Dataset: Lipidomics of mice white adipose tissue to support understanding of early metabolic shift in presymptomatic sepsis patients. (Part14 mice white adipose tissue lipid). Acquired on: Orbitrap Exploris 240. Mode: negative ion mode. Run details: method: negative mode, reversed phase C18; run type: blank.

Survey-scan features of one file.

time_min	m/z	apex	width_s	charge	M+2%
8.24	856.564	2.5e4	6	-	-
8.24	997.555	2.3e4	5	-	-
8.25	849.565	4.5e4	10	1	-
8.25	201.941	3.8e4	10	-	-
8.25	299.905	3.8e4	20	-	-
8.25	448.100	3.1e4	5	-	-
8.25	204.980	2.3e4	22	-	-
8.26	361.889	2.5e4	10	-	-
8.26	576.175	2.4e4	7	-	-
8.26	384.875	2.2e4	17	-	-
8.27	262.857	2.5e4	19	-	-
8.29	265.887	3.9e4	38	-	-
8.29	565.281	2.9e4	27	-	-
8.29	686.774	2.3e4	21	-	-
8.30	541.839	3.0e4	31	-	-
8.30	254.924	2.3e4	5	-	-
8.30	437.814	2.3e4	16	-	-
8.32	439.888	3.1e4	7	-	-
8.34	636.279	2.6e4	5	-	-
8.34	222.830	2.2e4	10	-	-
8.34	395.908	2.2e4	17	-	-
8.35	313.856	2.8e4	15	-	-
8.35	251.787	2.2e4	13	-	-
8.37	258.916	3.0e4	26	-	-
8.37	273.881	2.3e4	5	-	-
8.37	607.198	2.2e4	9	-	-
8.39	247.840	2.7e4	57	-	-
8.39	309.174	2.6e4	23	-	-
8.39	755.761	2.5e4	11	-	-
8.39	593.121	2.2e4	10	-	-
8.41	573.789	2.8e4	26	-	-
8.42	748.745	2.5e4	6	-	-
8.42	381.859	2.4e4	15	-	-
8.43	227.796	3.6e4	14	-	-
8.43	366.905	3.4e4	10	-	-
8.43	331.979	2.7e4	27	-	-
8.44	560.819	3.0e4	29	-	-
8.44	362.941	2.4e4	15	-	-
8.44	247.983	2.4e4	11	-	-
8.44	233.155	2.4e4	12	-	-
8.44	305.216	2.2e4	5	-	-
8.45	278.828	3.1e4	93	-	-
8.45	635.760	2.9e4	23	-	-
8.45	206.966	2.7e4	4	-	-
8.45	304.940	2.5e4	51	-	-
8.48	275.879	2.2e4	5	-	-
8.48	298.156	2.2e4	9	-	-
8.50	507.801	2.3e4	10	-	-
8.51	223.848	2.9e4	11	-	-
8.51	774.809	2.8e4	6	-	-
8.53	359.871	3.1e4	24	-	-
8.53	491.829	2.4e4	18	-	-
8.53	280.905	2.3e4	4	-	-
8.56	393.172	3.5e4	12	-	-
8.56	267.848	3.4e4	110	-	-
8.56	253.772	2.9e4	21	-	-
8.57	208.936	2.3e4	16	-	-
8.58	680.757	2.6e4	20	-	-
8.60	316.948	2.7e4	31	-	-
8.60	251.787	2.6e4	13	-	-
8.60	660.825	2.6e4	31	-	-
8.60	631.818	2.5e4	13	-	-
8.60	326.945	2.4e4	6	-	-
8.60	443.831	2.3e4	21	-	-
8.61	275.879	2.2e4	21	-	-
8.62	384.875	2.7e4	3	-	-
8.62	227.495	2.2e4	39	-	-
8.63	551.800	3.2e4	34	-	-
8.63	774.809	3.0e4	25	-	-
8.63	454.135	2.6e4	9	-	-
8.63	755.760	2.5e4	8	-	-
8.63	712.838	2.4e4	7	-	-
8.63	233.930	2.3e4	16	-	-
8.64	526.849	2.8e4	12	-	-
8.64	306.859	2.3e4	6	-	-
8.65	204.957	3.8e4	20	-	-
8.66	257.768	3.3e4	15	-	-
8.66	569.846	2.7e4	7	-	-
8.66	628.806	2.7e4	19	-	-
8.66	644.788	2.4e4	25	-	-
8.67	446.846	3.3e4	27	-	-
8.68	233.155	2.3e4	12	-	-
8.70	306.919	2.4e4	19	-	-
8.70	313.856	2.4e4	3	-	-
8.70	328.880	2.3e4	28	-	-
8.70	492.832	2.2e4	9	-	-
8.70	671.796	2.2e4	6	-	-
8.71	342.825	3.3e4	23	-	-
8.71	367.907	2.8e4	35	-	-
8.71	784.765	2.4e4	10	-	-
8.72	254.924	2.3e4	7	-	-
8.73	204.980	2.2e4	7	-	-
8.74	722.795	3.5e4	4	-	-
8.74	506.133	2.8e4	19	-	-
8.74	696.794	2.8e4	5	-	-
8.74	656.808	2.4e4	4	-	-
8.74	515.115	2.4e4	4	-	-
8.75	573.789	3.5e4	17	-	-
8.75	436.816	2.2e4	11	-	-
8.76	622.856	2.9e4	35	-	-
8.76	384.875	2.9e4	3	-	-
8.76	280.825	2.8e4	23	-	-
8.76	202.073	2.3e4	5	-	-
8.76	507.802	2.3e4	7	-	-
8.77	576.803	3.2e4	17	-	-
8.77	305.900	2.6e4	6	-	-
8.77	432.856	2.2e4	9	-	-
8.78	362.941	2.8e4	11	-	-
8.78	686.773	2.6e4	9	-	-
8.80	521.991	2.4e4	9	-	-
8.81	514.833	2.5e4	7	-	-
8.82	411.881	2.4e4	9	-	-
8.83	381.859	2.9e4	5	-	-
8.83	680.757	2.3e4	3	-	-
8.83	229.882	2.3e4	11	-	-
8.83	331.979	2.2e4	12	-	-
8.84	238.871	2.5e4	5	-	-
8.85	293.884	3.0e4	13	-	-
8.85	716.777	2.3e4	5	-	-
8.85	238.858	2.2e4	20	-	-
8.86	309.859	2.2e4	5	-	-
8.86	201.822	2.2e4	20	-	-
8.87	213.870	3.3e4	17	-	-
8.89	450.844	2.9e4	35	-	-
8.89	564.830	2.4e4	11	-	-
8.91	320.876	2.6e4	14	-	-
8.91	504.805	2.4e4	8	-	-
8.92	634.761	2.5e4	21	-	-
8.92	273.881	2.4e4	9	-	-
8.93	768.791	2.5e4	26	-	-
8.94	343.910	3.0e4	53	-	-
8.94	507.802	2.3e4	4	-	-
8.95	419.075	2.3e4	5	-	-
8.95	246.892	2.2e4	10	-	-
8.97	277.821	3.0e4	27	-	-
8.99	256.822	2.3e4	9	-	-
9.00	450.844	3.5e4	19	-	-
9.00	316.948	2.8e4	17	-	-
9.00	411.881	2.6e4	7	-	-
9.00	693.791	2.3e4	10	-	-
9.01	248.849	2.8e4	31	-	-
9.01	236.759	2.6e4	9	-	-
9.02	379.156	2.4e4	14	-	-
9.02	262.892	2.2e4	14	-	-
9.04	469.781	4.5e4	8	-	-
9.05	312.857	3.4e4	38	-	-
9.05	660.825	3.0e4	13	-	-
9.05	362.941	2.9e4	17	-	-
9.05	304.903	2.3e4	3	-	-
9.05	666.059	2.2e4	7	-	-
9.06	244.850	2.6e4	46	-	-
9.06	492.831	2.5e4	9	-	-
9.08	671.798	2.2e4	5	-	-
9.09	634.761	2.6e4	3	-	-
9.10	250.981	3.0e4	37	-	-
9.10	246.965	2.7e4	13	-	-
9.10	530.867	2.2e4	9	-	-
9.11	309.895	3.2e4	23	-	-
9.11	576.175	3.0e4	33	-	-
9.12	306.909	2.3e4	9	-	-
9.13	233.915	4.8e4	19	-	-
9.13	437.814	2.7e4	12	-	-
9.13	748.745	2.6e4	7	-	-
9.13	627.255	2.3e4	5	-	-
9.14	273.918	5.2e4	15	-	-
9.14	384.161	3.7e4	9	-	-
9.14	281.950	3.7e4	31	-	-
9.14	204.980	2.9e4	18	-	-
9.14	342.824	2.7e4	12	-	-
9.14	584.206	2.6e4	6	-	-
9.14	256.940	2.3e4	5	-	-
9.14	686.772	2.2e4	4	-	-
9.15	389.891	3.7e4	42	-	-
9.15	354.913	2.8e4	21	-	-
9.15	206.942	2.6e4	17	-	-
9.16	277.184	5.1e4	12	-	-
9.16	576.801	3.9e4	11	-	-
9.16	211.831	3.5e4	63	-	-
9.16	585.820	3.3e4	5	-	-
9.16	243.947	3.2e4	22	-	-
9.16	644.787	2.9e4	36	-	-
9.16	393.172	2.6e4	29	-	-
9.16	417.078	2.4e4	42	-	-
9.16	241.758	2.4e4	5	-	-
9.16	227.495	2.2e4	13	-	-
9.18	316.887	4.0e4	31	-	-
9.18	506.132	3.6e4	27	-	-
9.18	680.757	3.4e4	8	-	-
9.18	443.831	3.2e4	37	-	-
9.18	565.281	3.2e4	15	-	-
9.18	525.866	3.2e4	5	-	-
9.18	379.936	3.0e4	11	-	-
9.18	635.759	2.9e4	24	-	-
9.18	233.931	2.9e4	27	-	-
9.18	233.155	2.6e4	9	-	-
9.18	436.816	2.5e4	5	-	-
9.18	492.361	2.5e4	3	-	-
9.18	564.829	2.4e4	11	-	-
9.18	309.870	2.3e4	8	-	-
9.18	203.060	2.2e4	12	-	-
9.19	660.824	3.2e4	5	-	-
9.19	395.909	2.9e4	9	-	-
9.19	361.889	2.5e4	47	-	-
9.19	500.141	2.4e4	7	-	-
9.19	214.783	2.2e4	13	-	-
9.20	518.832	4.1e4	10	-	-
9.20	774.808	3.5e4	25	-	-
9.20	201.941	3.1e4	25	-	-
9.20	313.856	3.0e4	16	-	-
9.20	227.931	2.6e4	16	-	-
9.20	216.781	2.4e4	19	-	-
9.21	700.805	4.4e4	7	-	-
9.21	617.227	4.0e4	17	-	-
9.21	223.848	2.9e4	13	-	-
9.21	204.957	2.6e4	64	-	-
9.21	462.879	2.6e4	13	-	-
9.21	712.774	2.2e4	11	-	-
9.22	204.940	4.9e4	9	-	-
9.22	520.832	4.3e4	26	-	-
9.22	704.299	3.8e4	7	-	-
9.22	384.875	3.2e4	45	-	-
9.22	272.959	3.2e4	12	-	-
9.22	353.200	3.0e4	15	-	-
9.22	458.129	2.6e4	15	-	-
9.22	318.851	2.4e4	5	-	-
9.23	213.873	3.8e4	9	-	-
9.23	608.331	3.4e4	14	-	-
9.23	454.135	3.1e4	30	-	-
9.23	305.216	2.8e4	16	-	-
9.23	208.936	2.5e4	23	-	-
9.23	514.833	2.4e4	25	-	-
9.23	203.941	2.4e4	5	-	-
9.23	212.929	2.2e4	11	-	-
9.24	654.808	5.1e4	13	-	-
9.24	446.846	3.8e4	25	-	-
9.24	622.856	3.3e4	39	-	-
9.24	466.161	2.7e4	17	-	-
9.24	222.028	2.3e4	32	-	-
9.24	367.907	2.2e4	5	-	-
9.25	202.940	3.6e4	12	-	-
9.25	576.174	3.6e4	17	-	-
9.25	526.849	3.1e4	13	-	-
9.25	328.904	2.8e4	10	-	-
9.25	462.819	2.6e4	7	-	-
9.25	337.206	2.6e4	7	-	-
9.25	312.902	2.2e4	6	-	-
9.26	544.184	3.2e4	21	-	-
9.26	569.847	2.3e4	9	-	-
9.27	628.251	3.5e4	12	-	-
9.27	627.255	2.7e4	4	-	-
9.27	491.829	2.6e4	13	-	-
9.29	274.960	4.4e4	8	-	-
9.29	619.224	3.4e4	23	-	-
9.29	445.109	2.5e4	7	-	-
9.29	221.851	2.3e4	53	-	-
9.30	493.112	4.6e4	15	-	-
9.30	258.916	3.4e4	26	-	-
9.30	306.919	2.7e4	39	-	-
9.30	634.760	2.2e4	17	-	-
9.31	631.818	3.2e4	27	-	-
9.31	227.796	3.1e4	6	-	-
9.31	628.805	2.2e4	5	-	-
9.32	420.069	3.5e4	24	-	-
9.32	381.859	2.7e4	35	-	-
9.33	563.831	2.2e4	6	-	-
9.34	267.848	3.8e4	4	-	-
9.34	233.155	2.4e4	28	-	-
9.36	359.871	3.1e4	19	-	-
9.36	229.882	2.2e4	6	-	-
9.37	712.775	3.2e4	9	-	-
9.39	257.768	3.6e4	11	-	-
9.39	313.856	2.9e4	25	-	-
9.39	680.757	2.4e4	5	-	-
9.39	379.156	2.4e4	11	-	-
9.40	551.800	2.7e4	18	-	-
9.40	216.780	2.3e4	7	-	-
9.41	277.821	2.5e4	36	-	-
9.42	248.849	2.4e4	9	-	-
9.42	671.795	2.2e4	5	-	-
9.44	507.801	3.5e4	7	-	-
9.45	354.913	3.4e4	19	-	-
9.45	301.944	2.3e4	11	-	-
9.45	619.223	2.2e4	6	-	-
9.47	560.819	3.7e4	44	-	-
9.47	492.830	3.2e4	27	-	-
9.47	603.810	2.5e4	7	-	-
9.48	566.835	3.2e4	41	-	-
9.48	213.870	3.0e4	6	-	-
9.51	208.936	2.4e4	24	-	-
9.53	635.760	2.4e4	5	-	-
9.54	625.803	4.1e4	29	-	-
9.54	437.814	2.5e4	17	-	-
9.55	972.108	2.3e4	3	-	-
9.55	342.007	2.2e4	5	-	-
9.56	273.918	3.4e4	44	-	-
9.56	500.141	2.5e4	4	-	-
9.57	722.795	3.3e4	59	-	-
9.57	247.840	2.6e4	13	-	-
9.57	457.879	2.3e4	12	-	-
9.57	342.825	2.3e4	27	-	-
9.58	544.185	3.2e4	26	-	-
9.58	312.856	2.9e4	24	-	-
9.58	448.100	2.6e4	8	-	-
9.58	207.919	2.3e4	6	-	-
9.60	309.895	2.9e4	7	-	-
9.60	216.780	2.6e4	9	-	-
9.61	238.858	2.4e4	35	-	-
9.62	576.803	2.4e4	9	-	-
9.62	248.850	2.4e4	18	-	-
9.63	554.869	4.6e4	22	-	-
9.63	541.839	3.1e4	30	-	-
9.63	320.875	2.4e4	21	-	-
9.63	609.827	2.4e4	8	-	-
9.63	716.778	2.2e4	8	-	-
9.64	303.913	2.4e4	7	-	-
9.65	255.770	4.0e4	20	-	-
9.65	213.873	2.3e4	7	-	-
9.66	253.773	3.1e4	42	-	-
9.66	381.859	3.1e4	19	-	-
9.66	223.848	3.0e4	15	-	-
9.70	285.853	5.2e4	9	-	-
9.70	450.845	3.1e4	30	-	-
9.70	361.889	3.0e4	26	-	-
9.70	686.773	2.3e4	11	-	-
9.70	437.814	2.3e4	6	-	-
9.72	680.756	3.4e4	16	-	-
9.72	634.761	3.1e4	11	-	-
9.72	774.808	2.9e4	7	-	-
9.72	304.940	2.3e4	48	-	-
9.73	768.791	4.1e4	30	-	-
9.73	323.900	4.0e4	40	-	-
9.73	304.903	2.2e4	9	-	-
9.75	274.960	3.6e4	7	-	-
9.75	576.802	3.3e4	9	-	-
9.75	462.818	2.2e4	4	-	-
9.76	705.754	2.3e4	8	-	-
9.76	238.858	2.3e4	10	-	-
9.77	304.870	2.8e4	5	-	-
9.77	227.932	2.2e4	11	-	-
9.78	225.798	4.6e4	8	-	-
9.78	247.840	2.7e4	16	-	-
9.78	748.745	2.7e4	5	-	-
9.78	393.171	2.4e4	11	-	-
9.79	400.783	2.3e4	37	-	-
9.79	656.808	2.3e4	4	-	-
9.81	635.759	2.4e4	13	-	-
9.81	514.834	2.4e4	12	-	-
9.81	201.822	2.2e4	5	-	-
9.82	236.759	2.8e4	48	-	-
9.82	222.028	2.6e4	16	-	-
9.82	229.882	2.4e4	15	-	-
9.83	566.774	2.3e4	11	-	-
9.84	324.882	3.4e4	66	-	-
9.84	551.799	3.3e4	26	-	-
9.84	234.912	2.3e4	15	-	-
9.85	686.773	2.7e4	4	-	-
9.86	644.788	3.6e4	20	-	-
9.87	276.897	2.4e4	9	-	-
9.87	306.909	2.2e4	7	-	-
9.88	427.858	4.8e4	16	-	-
9.88	500.784	2.7e4	5	-	-
9.88	303.913	2.6e4	13	-	-
9.88	213.870	2.5e4	11	-	-
9.88	233.155	2.5e4	30	-	-
9.89	203.060	2.2e4	18	-	-
9.89	208.936	2.2e4	21	-	-
9.92	259.897	2.5e4	10	-	-
9.92	320.875	2.4e4	5	-	-
9.93	257.955	2.7e4	5	-	-
9.93	457.879	2.7e4	25	-	-
9.93	204.980	2.2e4	13	-	-
9.94	436.877	2.6e4	4	-	-
9.94	233.930	2.4e4	5	-	-
9.95	631.817	2.9e4	4	-	-
9.95	367.906	2.8e4	46	-	-
9.97	462.879	3.0e4	29	-	-
9.99	227.931	2.2e4	5	-	-
10.01	520.832	3.4e4	36	-	-
10.01	257.768	3.1e4	42	-	-
10.02	247.840	2.7e4	14	-	-
10.02	277.821	2.5e4	23	-	-
10.02	515.115	2.5e4	12	-	-
10.03	381.859	2.8e4	29	-	-
10.04	544.185	2.8e4	7	-	-
10.04	564.830	2.4e4	5	-	-
10.05	443.831	3.2e4	10	-	-
10.05	755.761	2.6e4	11	-	-
10.05	210.884	2.5e4	59	-	-
10.05	576.174	2.4e4	17	-	-
10.05	313.856	2.2e4	12	-	-
10.07	660.825	3.0e4	21	-	-
10.07	201.822	2.3e4	18	-	-
10.07	298.156	2.2e4	7	-	-
10.08	565.281	2.5e4	12	-	-
10.10	378.858	4.5e4	38	-	-
10.10	784.764	3.5e4	9	-	-
10.10	774.809	3.4e4	24	-	-
10.10	551.800	2.6e4	11	-	-
10.10	569.846	2.4e4	7	-	-
10.10	304.903	2.3e4	15	-	-
